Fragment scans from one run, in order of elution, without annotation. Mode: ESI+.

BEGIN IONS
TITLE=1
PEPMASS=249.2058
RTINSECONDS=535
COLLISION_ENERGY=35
231.0057 7
175.0654 6
174.1437 5
173.0356 100
115.0186 33
101.0732 6
END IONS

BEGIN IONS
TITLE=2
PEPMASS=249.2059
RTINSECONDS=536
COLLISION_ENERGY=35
231.0135 7
175.0110 6
173.9466 4
173.0198 100
117.0629 11
115.0231 32
101.0466 4
END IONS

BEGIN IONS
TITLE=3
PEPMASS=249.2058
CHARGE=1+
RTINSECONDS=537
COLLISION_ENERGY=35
231.0671 6
175.0592 5
173.9715 5
173.0119 100
117.0279 15
115.0445 32
101.0736 6
END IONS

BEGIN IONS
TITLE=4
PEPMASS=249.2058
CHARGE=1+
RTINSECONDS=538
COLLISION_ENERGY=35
231.1463 6
175.0683 6
174.1720 6
173.0467 100
117.0246 11
114.9996 31
101.0934 7
END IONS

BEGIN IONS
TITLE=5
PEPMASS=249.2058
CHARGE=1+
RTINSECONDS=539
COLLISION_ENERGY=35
231.1173 7
175.0711 6
174.1513 4
173.0226 100
117.0890 12
114.9989 32
101.0126 7
END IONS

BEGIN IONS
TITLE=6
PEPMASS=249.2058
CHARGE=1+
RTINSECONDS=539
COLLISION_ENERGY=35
230.9683 5
175.1381 6
174.1502 5
173.0406 100
115.0282 30
101.0932 5
END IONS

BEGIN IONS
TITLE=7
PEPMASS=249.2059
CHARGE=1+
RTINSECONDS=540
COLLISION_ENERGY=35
231.1715 5
175.0315 6
174.1239 5
173.0213 100
117.1141 10
114.9908 33
101.0440 6
END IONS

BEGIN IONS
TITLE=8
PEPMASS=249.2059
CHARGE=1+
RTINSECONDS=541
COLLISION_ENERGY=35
231.1320 5
175.1473 5
174.1698 5
173.0338 100
117.1411 13
115.0322 36
101.0515 7
END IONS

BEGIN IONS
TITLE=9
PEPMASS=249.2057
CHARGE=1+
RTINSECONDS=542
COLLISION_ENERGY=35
230.9590 7
175.1270 6
174.2178 6
173.0292 100
117.1092 14
114.9859 34
101.0953 5
END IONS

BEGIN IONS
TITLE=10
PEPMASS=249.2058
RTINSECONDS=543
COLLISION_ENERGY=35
231.1142 5
175.1752 5
173.0199 100
117.0713 13
115.0007 33
100.9694 6
END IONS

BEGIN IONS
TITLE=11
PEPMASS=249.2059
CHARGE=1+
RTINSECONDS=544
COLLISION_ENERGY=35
231.1276 6
175.0865 6
173.0235 100
117.0282 13
115.0157 34
END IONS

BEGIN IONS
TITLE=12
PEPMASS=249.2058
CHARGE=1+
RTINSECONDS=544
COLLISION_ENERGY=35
230.9560 6
175.0975 6
174.1264 4
173.0387 100
117.1107 12
115.0117 33
100.9919 5
END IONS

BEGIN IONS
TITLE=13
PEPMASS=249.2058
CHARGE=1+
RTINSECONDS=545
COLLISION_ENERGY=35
231.1207 6
175.1260 6
174.1470 6
173.0350 100
117.1255 15
114.9837 32
END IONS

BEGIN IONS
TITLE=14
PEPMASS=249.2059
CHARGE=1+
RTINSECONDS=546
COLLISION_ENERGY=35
231.0064 4
175.1001 7
174.0387 5
172.9996 100
117.1095 12
115.0799 34
END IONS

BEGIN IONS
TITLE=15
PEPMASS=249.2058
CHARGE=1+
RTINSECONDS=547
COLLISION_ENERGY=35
231.1125 6
175.0648 6
174.2237 4
173.0417 100
117.1064 12
115.0018 32
101.0587 5
END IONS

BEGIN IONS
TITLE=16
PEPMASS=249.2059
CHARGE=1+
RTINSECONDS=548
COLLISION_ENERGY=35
231.1443 4
174.9734 6
174.0229 5
172.9745 100
117.0170 12
115.0330 32
101.0831 6
END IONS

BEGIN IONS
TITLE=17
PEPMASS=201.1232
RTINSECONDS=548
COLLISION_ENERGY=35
183.1369 4
158.1333 7
157.1063 100
END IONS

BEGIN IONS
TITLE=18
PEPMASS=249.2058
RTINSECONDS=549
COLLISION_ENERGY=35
231.0657 5
175.1594 6
174.1967 6
173.0382 100
117.1355 10
115.0317 31
101.0626 6
END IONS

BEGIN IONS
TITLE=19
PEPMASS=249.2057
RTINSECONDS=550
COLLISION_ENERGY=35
231.1386 5
174.9276 7
173.9803 5
173.0142 100
117.1387 12
115.0071 33
101.0376 5
END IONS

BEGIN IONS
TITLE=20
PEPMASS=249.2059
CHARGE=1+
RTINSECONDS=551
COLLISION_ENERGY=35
231.1339 4
175.2107 6
173.1077 100
114.9817 29
101.0400 6
END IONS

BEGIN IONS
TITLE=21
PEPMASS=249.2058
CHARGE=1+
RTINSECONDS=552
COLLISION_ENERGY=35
230.9026 6
175.0991 4
174.2056 4
173.0276 100
117.0486 11
115.1122 34
101.1318 5
END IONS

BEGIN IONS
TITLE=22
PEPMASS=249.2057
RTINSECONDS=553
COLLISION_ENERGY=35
230.9355 7
175.0527 6
174.1975 6
173.0482 100
117.0128 12
114.9997 37
101.1193 7
END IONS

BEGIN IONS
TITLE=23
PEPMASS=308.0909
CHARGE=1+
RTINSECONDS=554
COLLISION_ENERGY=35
291.0660 3
289.8938 7
232.9834 17
180.1356 5
179.0263 100
162.1522 31
144.0537 3
END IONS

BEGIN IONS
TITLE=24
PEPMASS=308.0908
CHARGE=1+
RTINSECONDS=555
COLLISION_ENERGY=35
291.1805 4
290.0634 7
233.0025 18
180.1617 6
179.0378 100
162.1006 34
144.0891 4
END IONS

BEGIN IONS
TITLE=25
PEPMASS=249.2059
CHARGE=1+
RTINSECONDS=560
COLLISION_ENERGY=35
231.2458 4
175.0681 6
173.0218 100
114.9817 30
100.9686 5
END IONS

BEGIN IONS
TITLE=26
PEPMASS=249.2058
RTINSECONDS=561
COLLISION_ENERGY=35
231.0416 6
175.0418 6
174.0219 4
173.0061 100
117.0854 9
114.9614 31
101.1253 6
END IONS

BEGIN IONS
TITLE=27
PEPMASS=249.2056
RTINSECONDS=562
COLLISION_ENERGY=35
230.9950 5
175.0966 5
174.1984 7
172.9971 100
117.1477 11
114.9898 35
101.1256 6
END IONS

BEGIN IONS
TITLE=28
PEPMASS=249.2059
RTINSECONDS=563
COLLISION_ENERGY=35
231.1402 5
175.1637 4
174.0732 7
172.9986 100
117.0136 12
114.9976 32
101.0182 6
END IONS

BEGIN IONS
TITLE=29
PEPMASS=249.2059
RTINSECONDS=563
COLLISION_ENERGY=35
231.0446 5
174.9530 6
174.0276 4
173.0110 100
117.1408 12
115.0244 29
101.1053 5
END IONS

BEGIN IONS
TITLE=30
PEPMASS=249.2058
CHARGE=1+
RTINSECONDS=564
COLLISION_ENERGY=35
231.1586 5
175.0446 5
174.0424 6
172.9888 100
117.0081 12
114.9755 32
101.1079 6
END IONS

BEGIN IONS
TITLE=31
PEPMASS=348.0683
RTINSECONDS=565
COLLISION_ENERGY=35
331.2101 3
303.0701 5
301.0352 9
187.1136 5
186.0049 100
END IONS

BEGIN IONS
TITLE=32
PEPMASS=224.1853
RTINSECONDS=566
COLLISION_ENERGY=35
207.0725 100
END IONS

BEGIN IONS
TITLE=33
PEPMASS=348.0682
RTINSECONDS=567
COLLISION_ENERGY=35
331.1579 3
303.0420 5
302.1307 4
300.9343 11
187.1413 5
186.0343 100
END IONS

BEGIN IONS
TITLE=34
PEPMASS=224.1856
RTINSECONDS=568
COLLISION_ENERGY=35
207.1028 100
END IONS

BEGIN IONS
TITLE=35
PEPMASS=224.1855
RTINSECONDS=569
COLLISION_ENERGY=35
207.0847 100
END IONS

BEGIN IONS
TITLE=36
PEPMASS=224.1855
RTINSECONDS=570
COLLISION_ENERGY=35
207.0822 100
END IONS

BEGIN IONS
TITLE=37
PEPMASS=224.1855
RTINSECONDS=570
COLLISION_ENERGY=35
207.1159 100
END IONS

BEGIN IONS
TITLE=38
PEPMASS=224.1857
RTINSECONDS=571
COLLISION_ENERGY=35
207.1014 100
END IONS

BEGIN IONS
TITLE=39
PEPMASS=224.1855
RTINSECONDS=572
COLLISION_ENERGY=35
208.1153 3
207.0900 100
END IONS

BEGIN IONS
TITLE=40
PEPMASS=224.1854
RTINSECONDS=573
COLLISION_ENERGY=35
207.1059 100
END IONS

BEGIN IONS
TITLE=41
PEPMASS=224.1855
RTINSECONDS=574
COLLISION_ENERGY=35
207.0893 100
END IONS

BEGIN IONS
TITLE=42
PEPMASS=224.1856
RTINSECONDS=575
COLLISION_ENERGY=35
207.0971 100
END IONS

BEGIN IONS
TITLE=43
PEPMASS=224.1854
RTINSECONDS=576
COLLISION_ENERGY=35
207.1217 100
END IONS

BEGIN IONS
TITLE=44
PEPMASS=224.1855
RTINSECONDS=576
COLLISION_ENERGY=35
208.1373 3
207.0632 100
END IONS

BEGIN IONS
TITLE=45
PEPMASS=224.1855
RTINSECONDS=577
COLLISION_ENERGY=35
207.0752 100
END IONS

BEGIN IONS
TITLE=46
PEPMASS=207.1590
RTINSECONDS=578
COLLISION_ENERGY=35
189.0789 4
188.1733 4
162.0977 25
152.0816 4
151.1021 100
145.0368 37
133.0655 52
END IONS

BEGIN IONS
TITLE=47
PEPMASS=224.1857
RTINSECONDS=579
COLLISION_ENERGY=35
207.1212 100
END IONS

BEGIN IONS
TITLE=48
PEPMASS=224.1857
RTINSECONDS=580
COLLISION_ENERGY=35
207.0682 100
END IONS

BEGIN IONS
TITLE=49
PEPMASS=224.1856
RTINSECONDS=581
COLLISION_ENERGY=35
207.0772 100
END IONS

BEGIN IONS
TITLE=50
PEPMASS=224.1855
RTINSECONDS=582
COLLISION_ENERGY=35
207.1041 100
END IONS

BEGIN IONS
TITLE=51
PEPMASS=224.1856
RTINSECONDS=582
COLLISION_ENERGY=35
207.0814 100
END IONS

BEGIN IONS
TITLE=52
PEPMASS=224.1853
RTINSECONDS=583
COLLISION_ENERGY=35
207.0992 100
END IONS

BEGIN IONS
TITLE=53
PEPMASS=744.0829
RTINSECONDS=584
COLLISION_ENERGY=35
622.9010 8
621.8954 47
605.0677 15
603.9750 100
490.0488 8
END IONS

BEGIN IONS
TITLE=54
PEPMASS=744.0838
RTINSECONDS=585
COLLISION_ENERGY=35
622.9878 7
621.9142 52
605.0346 16
603.9755 100
489.9425 10
410.0710 3
END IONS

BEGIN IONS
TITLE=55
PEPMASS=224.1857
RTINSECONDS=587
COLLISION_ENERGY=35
207.1023 100
END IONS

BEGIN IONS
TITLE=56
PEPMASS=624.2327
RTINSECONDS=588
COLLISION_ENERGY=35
606.8121 100
606.1351 16
588.8427 7
474.7194 43
457.0106 9
416.8368 12
342.8228 6
325.0540 5
322.7616 8
284.8770 40
END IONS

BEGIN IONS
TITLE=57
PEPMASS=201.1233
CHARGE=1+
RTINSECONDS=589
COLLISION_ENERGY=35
158.1944 8
157.1225 100
116.1303 7
END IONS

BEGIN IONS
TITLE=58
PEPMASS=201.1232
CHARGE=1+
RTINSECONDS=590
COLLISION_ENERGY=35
158.1618 8
157.0992 100
116.0335 5
END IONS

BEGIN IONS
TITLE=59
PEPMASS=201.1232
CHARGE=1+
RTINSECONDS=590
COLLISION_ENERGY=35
158.2024 6
157.1140 100
116.1982 5
END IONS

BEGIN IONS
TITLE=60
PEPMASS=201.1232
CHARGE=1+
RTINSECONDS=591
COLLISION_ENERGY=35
157.0942 100
116.1089 7
END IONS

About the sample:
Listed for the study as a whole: Lotus japonicus, blank sample
Mass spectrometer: LTQ-FT (Thermo Fisher Scientific)
Sample: tissue: flower; organism: Lotus japonicus; ecotype: MG-20
Study: Lotus japonicus flower metabolite analysis
